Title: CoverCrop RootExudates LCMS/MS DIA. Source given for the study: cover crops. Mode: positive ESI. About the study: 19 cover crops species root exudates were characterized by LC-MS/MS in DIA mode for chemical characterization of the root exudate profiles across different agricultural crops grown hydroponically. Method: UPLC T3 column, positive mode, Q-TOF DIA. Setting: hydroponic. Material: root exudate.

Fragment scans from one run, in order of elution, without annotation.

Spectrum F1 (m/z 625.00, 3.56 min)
69.0450 = 143
151.1236 = 163
167.1182 = 298
249.1969 = 999
250.2002 = 173
393.2095 = 252
394.2303 = 438
395.2336 = 86
407.1891 = 216
506.3320 = 109

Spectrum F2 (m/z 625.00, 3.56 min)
69.0448 = 134
151.1234 = 160
167.1180 = 293
249.1967 = 999
250.1997 = 165
283.1570 = 84
393.2096 = 474
394.2292 = 469
407.1888 = 309
506.3314 = 146

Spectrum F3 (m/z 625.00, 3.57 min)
69.0450 = 151
151.1233 = 164
167.1181 = 307
215.1267 = 98
249.1966 = 999
250.2000 = 169
393.2097 = 868
394.2269 = 488
407.1892 = 469
506.3313 = 194

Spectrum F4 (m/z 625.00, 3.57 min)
69.0450 = 111
151.1231 = 115
167.1181 = 224
231.1859 = 82
249.1967 = 713
250.1996 = 119
393.2099 = 999
394.2246 = 389
407.1891 = 444
506.3320 = 165

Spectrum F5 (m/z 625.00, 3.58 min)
69.0449 = 75
151.1230 = 84
167.1183 = 157
231.1863 = 89
249.1966 = 504
250.2000 = 82
393.2097 = 999
394.2221 = 315
407.1891 = 339
506.3317 = 125

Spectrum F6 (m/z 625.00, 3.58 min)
69.0453 = 59
151.1232 = 59
167.1181 = 118
231.1859 = 87
249.1969 = 379
250.2002 = 64
393.2100 = 999
394.2216 = 290
407.1895 = 247
506.3319 = 108

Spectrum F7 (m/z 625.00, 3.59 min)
151.1234 = 54
167.1183 = 95
231.1863 = 96
249.1972 = 306
351.1357 = 51
393.2102 = 999
394.2225 = 328
395.2263 = 55
407.1895 = 187
506.3317 = 123

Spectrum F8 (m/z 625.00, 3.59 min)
167.1180 = 76
231.1860 = 94
249.1966 = 257
351.1356 = 51
393.2097 = 999
394.2225 = 340
395.2255 = 58
407.1887 = 153
409.1836 = 45
506.3315 = 139

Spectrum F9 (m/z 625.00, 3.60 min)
167.1183 = 71
231.1862 = 77
249.1969 = 226
351.1355 = 44
393.2101 = 999
394.2227 = 327
395.2256 = 56
407.1897 = 129
409.1837 = 42
506.3317 = 135

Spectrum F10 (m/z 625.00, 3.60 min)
167.1181 = 72
231.1864 = 51
249.1971 = 227
393.2101 = 999
393.4107 = 39
394.2210 = 286
395.2240 = 47
407.1891 = 116
409.1838 = 41
506.3317 = 112

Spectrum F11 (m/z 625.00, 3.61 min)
167.1183 = 81
249.1971 = 256
250.2000 = 44
393.2103 = 999
393.4109 = 40
394.2196 = 253
395.2219 = 41
407.1895 = 113
409.1840 = 42
506.3319 = 90

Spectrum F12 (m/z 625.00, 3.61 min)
69.0450 = 48
151.1233 = 48
167.1182 = 111
249.1970 = 347
250.2001 = 60
393.2102 = 999
394.2181 = 229
407.1895 = 112
409.1840 = 44
506.3323 = 87

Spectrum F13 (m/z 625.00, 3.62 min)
69.0451 = 73
107.0496 = 49
151.1232 = 72
167.1183 = 162
249.1969 = 487
250.2003 = 86
393.2101 = 999
394.2167 = 215
407.1895 = 113
506.3315 = 97

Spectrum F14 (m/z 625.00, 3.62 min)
69.0453 = 88
107.0495 = 52
151.1232 = 90
167.1185 = 199
249.1971 = 580
250.2004 = 110
393.2100 = 999
394.2179 = 221
407.1894 = 104
506.3319 = 108

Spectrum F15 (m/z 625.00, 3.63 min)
69.0450 = 86
107.0495 = 60
151.1232 = 89
167.1182 = 200
249.1970 = 594
250.2001 = 105
393.2099 = 999
394.2157 = 192
407.1890 = 116
506.3314 = 106

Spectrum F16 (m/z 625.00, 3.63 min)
69.0451 = 63
107.0496 = 59
151.1234 = 64
167.1183 = 145
249.1970 = 441
250.2001 = 73
393.2100 = 999
394.2172 = 204
407.1893 = 140
506.3314 = 75

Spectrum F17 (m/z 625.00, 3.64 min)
107.0496 = 47
133.0862 = 46
167.1182 = 71
249.1969 = 213
393.2098 = 999
394.2162 = 175
394.2348 = 59
407.1893 = 166
409.1833 = 55
506.3312 = 43

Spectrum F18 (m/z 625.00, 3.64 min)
89.0600 = 33
107.0497 = 30
133.0863 = 44
249.1967 = 77
349.1835 = 29
393.2098 = 999
394.2177 = 197
395.2236 = 32
407.1890 = 147
409.1835 = 52

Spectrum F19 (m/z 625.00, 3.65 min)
89.0600 = 26
107.0494 = 21
133.0862 = 35
249.1971 = 29
349.1832 = 19
393.2101 = 999
394.2156 = 189
395.2171 = 30
407.1891 = 101
409.1834 = 41

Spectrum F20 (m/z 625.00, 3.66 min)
107.0495 = 175
166.0546 = 55
213.0908 = 47
216.0616 = 42
283.1577 = 51
362.2415 = 163
393.2097 = 999
394.2144 = 180
407.1888 = 81
506.3313 = 73

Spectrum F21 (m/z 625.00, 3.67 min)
107.0496 = 651
166.0548 = 155
210.0445 = 100
213.0910 = 152
216.0614 = 153
283.1577 = 97
362.2420 = 360
393.2100 = 999
394.2159 = 185
506.3315 = 211

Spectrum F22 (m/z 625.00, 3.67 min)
77.0390 = 117
107.0496 = 999
166.0545 = 211
210.0440 = 128
213.0913 = 223
216.0612 = 223
289.1625 = 114
362.2415 = 290
393.2094 = 425
506.3307 = 263

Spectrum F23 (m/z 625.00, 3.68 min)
84.9600 = 122
91.0546 = 126
107.0496 = 999
166.0551 = 247
210.0447 = 120
213.0918 = 178
216.0613 = 250
362.2415 = 173
393.2078 = 184
506.3312 = 303

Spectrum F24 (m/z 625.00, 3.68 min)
84.9601 = 166
91.0547 = 207
107.0495 = 999
166.0546 = 251
213.0916 = 179
216.0608 = 267
289.1625 = 198
393.2050 = 170
493.3000 = 175
506.3312 = 447

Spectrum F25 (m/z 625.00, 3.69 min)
84.9601 = 229
91.0541 = 273
107.0496 = 945
166.0544 = 296
216.0608 = 296
289.1624 = 393
393.2039 = 229
493.3000 = 386
506.3308 = 999
507.3335 = 247

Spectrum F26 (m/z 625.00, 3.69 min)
91.0545 = 140
107.0495 = 350
166.0553 = 138
216.0611 = 147
289.1628 = 324
393.2032 = 136
436.2156 = 127
493.2999 = 267
506.3309 = 999
507.3337 = 250

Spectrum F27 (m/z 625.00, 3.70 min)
84.9599 = 106
107.0496 = 197
279.0944 = 92
289.1625 = 269
347.1681 = 103
436.2151 = 129
477.2312 = 95
493.2996 = 192
506.3317 = 999
507.3342 = 268

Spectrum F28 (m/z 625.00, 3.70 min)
107.0499 = 152
249.1968 = 100
289.1628 = 237
303.1423 = 102
347.1686 = 124
436.2161 = 147
477.2309 = 101
493.3006 = 157
506.3318 = 999
507.3338 = 258

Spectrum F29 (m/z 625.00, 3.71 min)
107.0494 = 192
249.1969 = 198
289.1628 = 234
347.1684 = 197
348.1872 = 153
436.2162 = 208
477.2310 = 150
493.3007 = 172
506.3316 = 999
507.3345 = 252

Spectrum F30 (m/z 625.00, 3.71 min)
107.0496 = 278
249.1968 = 436
289.1625 = 265
347.1681 = 333
348.1867 = 244
436.2153 = 290
477.2313 = 227
493.3004 = 257
506.3311 = 999
507.3330 = 250

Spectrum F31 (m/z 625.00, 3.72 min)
107.0496 = 384
167.1180 = 263
249.1966 = 930
255.0662 = 493
289.1628 = 385
347.1684 = 456
436.2161 = 455
477.2319 = 330
493.3005 = 456
506.3310 = 999

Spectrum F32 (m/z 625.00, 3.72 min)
107.0496 = 292
167.1182 = 270
249.1970 = 999
255.0661 = 420
289.1624 = 295
347.1685 = 310
436.2155 = 375
477.2324 = 272
493.2996 = 385
506.3301 = 592

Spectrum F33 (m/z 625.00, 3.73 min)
107.0497 = 198
151.1228 = 186
167.1180 = 282
249.1970 = 999
255.0665 = 291
289.1632 = 250
436.2151 = 294
477.2313 = 215
493.2999 = 289
506.3310 = 517

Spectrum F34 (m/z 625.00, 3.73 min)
107.0496 = 167
151.1232 = 187
167.1181 = 283
249.1965 = 999
255.0658 = 167
289.1624 = 180
436.2148 = 278
477.2312 = 166
493.3000 = 240
506.3310 = 657

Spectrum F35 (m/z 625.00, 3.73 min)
69.0453 = 160
151.1236 = 198
167.1185 = 289
249.1968 = 999
250.2005 = 167
436.2162 = 261
451.2153 = 165
493.3001 = 165
506.3316 = 721
507.3341 = 177

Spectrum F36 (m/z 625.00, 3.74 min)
107.0500 = 164
151.1237 = 208
167.1182 = 275
249.1969 = 999
250.2002 = 162
436.2161 = 237
451.2166 = 174
477.2308 = 150
506.3318 = 621
507.3343 = 164

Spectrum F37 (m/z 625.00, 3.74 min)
69.0450 = 149
107.0498 = 195
151.1231 = 213
167.1181 = 281
249.1968 = 999
250.1995 = 162
436.2158 = 225
451.2145 = 162
477.2317 = 161
506.3307 = 422

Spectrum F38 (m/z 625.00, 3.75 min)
69.0451 = 138
107.0496 = 254
151.1235 = 209
167.1180 = 270
249.1967 = 999
250.1999 = 161
436.2155 = 211
451.2141 = 183
477.2311 = 168
506.3304 = 242

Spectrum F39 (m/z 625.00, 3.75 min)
69.0452 = 154
107.0496 = 307
151.1235 = 207
167.1180 = 284
249.1970 = 999
250.1999 = 168
319.1739 = 145
436.2164 = 227
451.2144 = 204
477.2315 = 200

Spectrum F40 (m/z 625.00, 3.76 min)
107.0493 = 263
151.1232 = 217
167.1179 = 283
249.1967 = 999
250.1999 = 176
319.1729 = 169
362.2415 = 192
436.2159 = 323
451.2147 = 232
477.2312 = 195

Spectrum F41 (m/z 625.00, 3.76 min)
107.0495 = 191
151.1230 = 205
167.1182 = 276
249.1966 = 999
250.1997 = 166
319.1730 = 160
362.2417 = 313
436.2158 = 451
451.2151 = 245
477.2308 = 150

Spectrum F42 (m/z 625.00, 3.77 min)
69.0451 = 157
151.1232 = 204
167.1179 = 283
209.1077 = 186
249.1964 = 999
250.1998 = 176
362.2415 = 489
436.2153 = 561
437.2278 = 194
451.2143 = 277

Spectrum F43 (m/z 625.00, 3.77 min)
106.0656 = 192
151.1232 = 204
167.1183 = 293
209.1080 = 252
249.1969 = 999
250.1999 = 176
362.2420 = 714
436.2164 = 508
437.2319 = 303
451.2157 = 375

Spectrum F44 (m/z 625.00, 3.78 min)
106.0654 = 216
151.1231 = 211
167.1181 = 285
209.1077 = 304
249.1966 = 999
250.1999 = 173
362.2415 = 876
436.2151 = 335
437.2346 = 550
451.2150 = 481

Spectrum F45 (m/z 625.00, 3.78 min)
106.0657 = 252
151.1232 = 207
167.1183 = 289
209.1079 = 357
249.1971 = 999
362.2418 = 962
363.2443 = 179
437.2355 = 973
438.2393 = 194
451.2154 = 627

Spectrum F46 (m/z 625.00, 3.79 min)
106.0656 = 169
151.1231 = 129
167.1181 = 173
209.1076 = 232
249.1966 = 633
362.2414 = 599
363.2446 = 118
437.2356 = 999
438.2393 = 189
451.2147 = 472

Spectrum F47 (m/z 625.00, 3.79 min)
106.0654 = 113
151.1233 = 98
167.1184 = 147
209.1080 = 163
249.1968 = 516
362.2417 = 390
437.2359 = 999
438.2396 = 184
451.2154 = 381
493.2997 = 89

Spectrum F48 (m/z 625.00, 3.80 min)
106.0655 = 89
151.1233 = 102
167.1182 = 143
209.1079 = 126
249.1968 = 516
250.1997 = 86
362.2416 = 310
437.2359 = 999
438.2395 = 187
451.2154 = 284

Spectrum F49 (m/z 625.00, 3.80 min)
69.0450 = 82
151.1233 = 113
167.1183 = 177
209.1078 = 102
249.1968 = 584
250.1996 = 103
362.2418 = 307
437.2359 = 999
438.2395 = 187
451.2154 = 210

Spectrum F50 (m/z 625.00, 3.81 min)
69.0451 = 91
151.1231 = 117
167.1181 = 183
209.1077 = 86
249.1969 = 610
250.1999 = 113
362.2416 = 330
437.2360 = 999
438.2397 = 193
451.2152 = 169

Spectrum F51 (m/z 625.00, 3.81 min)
69.0450 = 78
151.1232 = 106
167.1182 = 170
209.1079 = 77
249.1968 = 576
250.1998 = 102
362.2416 = 329
437.2358 = 999
438.2393 = 199
451.2151 = 148

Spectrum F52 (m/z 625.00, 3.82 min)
69.0448 = 59
151.1231 = 83
167.1180 = 128
209.1079 = 66
249.1967 = 441
250.1999 = 76
362.2415 = 279
437.2357 = 999
438.2393 = 195
451.2145 = 133

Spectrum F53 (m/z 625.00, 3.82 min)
151.1232 = 50
167.1182 = 79
209.1081 = 55
249.1969 = 270
250.1998 = 44
362.2417 = 185
437.2358 = 999
438.2387 = 142
451.2152 = 117
453.2104 = 44

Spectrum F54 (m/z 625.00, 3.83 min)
106.0655 = 40
133.0861 = 38
167.1178 = 55
209.1077 = 53
249.1966 = 167
362.2413 = 108
437.2360 = 999
438.2425 = 166
451.2148 = 114
453.2101 = 42

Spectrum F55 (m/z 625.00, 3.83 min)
106.0657 = 50
167.1178 = 43
209.1080 = 67
249.1968 = 125
283.1580 = 39
362.2416 = 58
437.2362 = 999
438.2392 = 172
451.2154 = 114
453.2106 = 42

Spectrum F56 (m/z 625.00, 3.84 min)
106.0656 = 63
133.0862 = 39
167.1182 = 45
209.1079 = 88
249.1967 = 109
283.1575 = 41
437.2360 = 999
438.2406 = 177
451.2155 = 116
453.2103 = 43

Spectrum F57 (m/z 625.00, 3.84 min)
106.0656 = 91
133.0863 = 45
167.1183 = 45
209.1080 = 124
249.1969 = 110
283.1577 = 36
437.2367 = 999
438.2400 = 160
451.2156 = 113
453.2110 = 48

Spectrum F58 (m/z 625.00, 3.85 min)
89.0602 = 33
106.0655 = 105
133.0863 = 57
167.1183 = 42
209.1079 = 145
249.1968 = 99
437.2359 = 999
438.2396 = 190
451.2154 = 122
453.2104 = 62

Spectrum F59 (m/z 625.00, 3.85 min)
89.0601 = 29
106.0654 = 69
133.0861 = 46
209.1078 = 96
249.1968 = 64
437.2365 = 999
438.2401 = 179
439.2426 = 28
451.2151 = 106
453.2104 = 54

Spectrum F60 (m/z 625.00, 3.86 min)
106.0655 = 48
133.0862 = 41
209.1078 = 68
231.1861 = 26
249.1965 = 54
437.2362 = 999
438.2401 = 174
439.2449 = 36
451.2153 = 104
453.2103 = 47

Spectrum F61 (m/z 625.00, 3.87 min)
106.0657 = 46
133.0866 = 46
167.1184 = 96
209.1080 = 69
231.1858 = 56
249.1969 = 225
351.1355 = 61
437.2362 = 999
438.2400 = 186
451.2156 = 154

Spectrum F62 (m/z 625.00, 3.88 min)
167.1182 = 205
209.1079 = 84
249.1970 = 473
250.1995 = 88
283.1584 = 95
351.1358 = 99
437.2364 = 999
438.2398 = 177
451.2156 = 151
507.3159 = 97

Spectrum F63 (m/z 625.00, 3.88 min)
91.0548 = 210
165.1025 = 218
167.1181 = 446
249.1967 = 999
250.1986 = 171
283.1573 = 212
351.1357 = 177
437.2361 = 853
438.2394 = 172
507.3156 = 267

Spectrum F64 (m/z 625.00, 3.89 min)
91.0544 = 205
165.1020 = 238
167.1181 = 435
249.1967 = 999
250.1990 = 193
283.1585 = 214
351.1359 = 165
437.2363 = 293
507.3151 = 323
619.4158 = 194

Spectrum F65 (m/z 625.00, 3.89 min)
69.0452 = 140
91.0542 = 191
165.1020 = 197
167.1179 = 406
249.1969 = 999
250.1991 = 167
283.1581 = 169
351.1359 = 183
507.3165 = 269
619.4155 = 167

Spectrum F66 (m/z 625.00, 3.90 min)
69.0452 = 149
91.0544 = 152
151.1230 = 128
165.1018 = 154
167.1183 = 417
249.1967 = 999
250.1987 = 165
351.1357 = 219
507.3156 = 250
619.4153 = 144

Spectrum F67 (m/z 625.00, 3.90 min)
69.0452 = 141
91.0547 = 110
151.1233 = 128
167.1183 = 434
231.1858 = 112
249.1971 = 999
250.1997 = 182
351.1357 = 206
507.3150 = 192
619.4166 = 118

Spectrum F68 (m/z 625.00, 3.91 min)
69.0453 = 126
151.1234 = 118
167.1186 = 420
231.1864 = 87
249.1969 = 999
250.1992 = 175
351.1355 = 153
480.2454 = 80
507.3159 = 189
619.4166 = 97

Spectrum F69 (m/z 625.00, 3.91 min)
69.0451 = 135
91.0549 = 75
151.1234 = 107
167.1183 = 418
249.1969 = 999
250.1999 = 172
351.1351 = 106
480.2451 = 90
507.3157 = 251
619.4159 = 91

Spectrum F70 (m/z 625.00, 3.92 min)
69.0453 = 139
91.0546 = 103
151.1232 = 100
167.1182 = 438
249.1968 = 999
250.1996 = 173
395.2155 = 97
480.2468 = 127
507.3162 = 372
619.4160 = 121

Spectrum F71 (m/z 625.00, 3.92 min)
91.0545 = 189
167.1185 = 427
249.1970 = 999
250.1994 = 168
395.2158 = 185
480.2474 = 211
507.3157 = 516
508.3176 = 131
521.2584 = 138
619.4152 = 184

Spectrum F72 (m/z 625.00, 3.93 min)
91.0544 = 442
167.1179 = 427
249.1972 = 999
283.1586 = 187
395.2161 = 520
480.2466 = 381
507.3151 = 866
508.3171 = 221
521.2581 = 243
619.4164 = 373

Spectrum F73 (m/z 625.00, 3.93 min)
91.0547 = 679
167.1182 = 305
249.1968 = 664
395.2160 = 871
447.1833 = 345
480.2456 = 519
507.3156 = 999
508.3185 = 254
521.2584 = 342
619.4152 = 651

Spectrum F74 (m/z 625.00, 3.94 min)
91.0544 = 654
249.1967 = 353
395.2160 = 957
447.1840 = 474
480.2447 = 585
495.2405 = 274
507.3158 = 999
508.3185 = 256
521.2587 = 376
619.4152 = 804

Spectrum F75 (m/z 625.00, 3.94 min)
91.0545 = 467
395.2159 = 793
408.2467 = 246
447.1836 = 483
480.2433 = 500
495.2401 = 300
507.3157 = 999
521.2586 = 441
619.4158 = 809
620.4179 = 274

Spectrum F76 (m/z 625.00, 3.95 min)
91.0548 = 321
170.1176 = 278
333.1889 = 282
395.2159 = 564
447.1833 = 347
480.2428 = 476
495.2407 = 320
507.3159 = 999
521.2579 = 500
619.4157 = 703

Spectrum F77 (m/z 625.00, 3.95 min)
109.1018 = 225
170.1178 = 293
333.1886 = 349
395.2159 = 372
480.2421 = 397
495.2410 = 323
507.3154 = 999
508.3178 = 247
521.2579 = 515
619.4155 = 559

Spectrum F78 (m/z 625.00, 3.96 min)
170.1179 = 207
333.1889 = 386
391.1946 = 229
395.2163 = 239
480.2423 = 359
495.2411 = 323
507.3157 = 999
508.3186 = 268
521.2585 = 420
619.4161 = 497

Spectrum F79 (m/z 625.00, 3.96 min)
333.1888 = 372
347.1676 = 153
391.1936 = 222
395.2154 = 190
480.2421 = 438
495.2410 = 278
507.3154 = 999
508.3176 = 252
521.2584 = 258
619.4158 = 446

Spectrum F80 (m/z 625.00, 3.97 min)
333.1887 = 358
347.1682 = 171
391.1940 = 209
395.2152 = 202
480.2424 = 643
481.2508 = 177
495.2411 = 310
507.3155 = 999
508.3187 = 256
619.4157 = 427

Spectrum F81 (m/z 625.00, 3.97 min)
333.1888 = 343
347.1671 = 189
391.1944 = 183
395.2157 = 261
480.2424 = 748
481.2541 = 309
495.2408 = 330
507.3158 = 999
508.3182 = 258
619.4159 = 368

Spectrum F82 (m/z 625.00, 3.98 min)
333.1889 = 342
347.1680 = 224
391.1946 = 181
395.2159 = 296
480.2424 = 610
481.2590 = 521
495.2409 = 429
507.3158 = 999
508.3186 = 252
619.4156 = 304

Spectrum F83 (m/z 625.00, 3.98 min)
249.1962 = 223
333.1888 = 400
347.1683 = 245
395.2152 = 287
480.2427 = 372
481.2613 = 999
495.2411 = 570
507.3156 = 873
508.3187 = 214
619.4159 = 287

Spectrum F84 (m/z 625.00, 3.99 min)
249.1965 = 208
333.1886 = 285
347.1675 = 145
391.1938 = 118
395.2153 = 155
481.2618 = 999
482.2657 = 207
495.2411 = 450
507.3152 = 438
619.4160 = 153

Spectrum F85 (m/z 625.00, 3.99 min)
249.1969 = 189
333.1895 = 225
347.1684 = 85
391.1945 = 72
395.2158 = 100
481.2626 = 999
482.2663 = 203
495.2418 = 344
507.3158 = 266
619.4161 = 96

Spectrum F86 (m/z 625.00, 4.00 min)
133.0863 = 57
249.1969 = 177
333.1886 = 165
395.2160 = 58
481.2621 = 999
482.2660 = 205
495.2414 = 258
497.2372 = 56
507.3156 = 222
619.4152 = 81

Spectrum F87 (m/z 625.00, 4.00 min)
133.0863 = 53
249.1967 = 182
333.1885 = 106
481.2622 = 999
482.2658 = 210
495.2413 = 202
497.2373 = 58
507.3151 = 240
508.3181 = 59
619.4155 = 80

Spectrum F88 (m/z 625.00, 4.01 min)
167.1179 = 53
249.1966 = 180
333.1888 = 62
481.2623 = 999
482.2659 = 210
495.2414 = 163
497.2368 = 53
507.3152 = 236
508.3185 = 57
619.4152 = 78

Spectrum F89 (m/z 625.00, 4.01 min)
133.0864 = 50
167.1184 = 51
249.1968 = 177
481.2626 = 999
482.2661 = 215
495.2419 = 154
497.2369 = 54
507.3156 = 207
508.3191 = 52
619.4157 = 73

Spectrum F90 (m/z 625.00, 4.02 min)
133.0863 = 55
167.1179 = 54
249.1968 = 186
481.2625 = 999
482.2655 = 174
495.2419 = 160
497.2368 = 58
507.3155 = 170
508.3184 = 42
619.4155 = 80

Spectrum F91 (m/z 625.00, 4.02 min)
133.0864 = 49
167.1181 = 46
249.1968 = 176
351.1354 = 41
481.2623 = 999
482.2657 = 220
495.2419 = 146
497.2368 = 56
507.3152 = 135
619.4153 = 84

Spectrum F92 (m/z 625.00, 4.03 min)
133.0863 = 47
167.1177 = 46
249.1965 = 169
336.2260 = 54
481.2622 = 999
482.2658 = 211
495.2415 = 129
497.2368 = 57
507.3151 = 131
619.4150 = 84

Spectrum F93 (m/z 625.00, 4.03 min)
133.0863 = 50
146.0604 = 60
249.1969 = 149
336.2257 = 56
481.2627 = 999
482.2676 = 159
495.2419 = 109
497.2370 = 59
507.3159 = 104
619.4163 = 88

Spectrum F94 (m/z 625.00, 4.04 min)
133.0863 = 61
146.0605 = 71
249.1969 = 131
336.2262 = 53
481.2618 = 999
482.2665 = 169
495.2420 = 104
497.2363 = 74
507.3158 = 82
619.4158 = 84

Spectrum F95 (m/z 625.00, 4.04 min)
133.0863 = 56
146.0604 = 48
249.1969 = 100
459.2807 = 36
481.2622 = 999
482.2661 = 182
495.2419 = 97
497.2366 = 74
507.3160 = 49
619.4160 = 52

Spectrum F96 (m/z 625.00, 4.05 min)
133.0861 = 36
167.1180 = 36
249.1967 = 130
336.2255 = 27
481.2619 = 999
482.2654 = 182
483.2691 = 29
495.2415 = 107
497.2364 = 47
507.3151 = 41

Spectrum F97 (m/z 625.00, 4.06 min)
167.1183 = 72
249.1970 = 244
250.2002 = 42
351.1359 = 42
481.2619 = 999
482.2653 = 169
483.2694 = 42
495.2419 = 125
497.2376 = 43
507.3159 = 70

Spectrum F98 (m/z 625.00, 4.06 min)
151.1233 = 120
167.1182 = 203
249.1970 = 747
250.2000 = 127
336.2257 = 129
351.1356 = 161
481.2623 = 999
482.2659 = 195
495.2418 = 211
507.3154 = 207

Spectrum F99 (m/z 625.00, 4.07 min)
151.1232 = 167
167.1181 = 273
249.1966 = 999
250.1999 = 172
336.2256 = 236
351.1354 = 314
481.2622 = 657
495.2416 = 165
507.3151 = 289
619.4154 = 159

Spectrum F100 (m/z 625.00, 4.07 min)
151.1232 = 176
167.1181 = 267
249.1967 = 999
250.1999 = 162
283.1581 = 167
336.2258 = 522
351.1351 = 444
481.2621 = 346
507.3154 = 298
619.4148 = 202
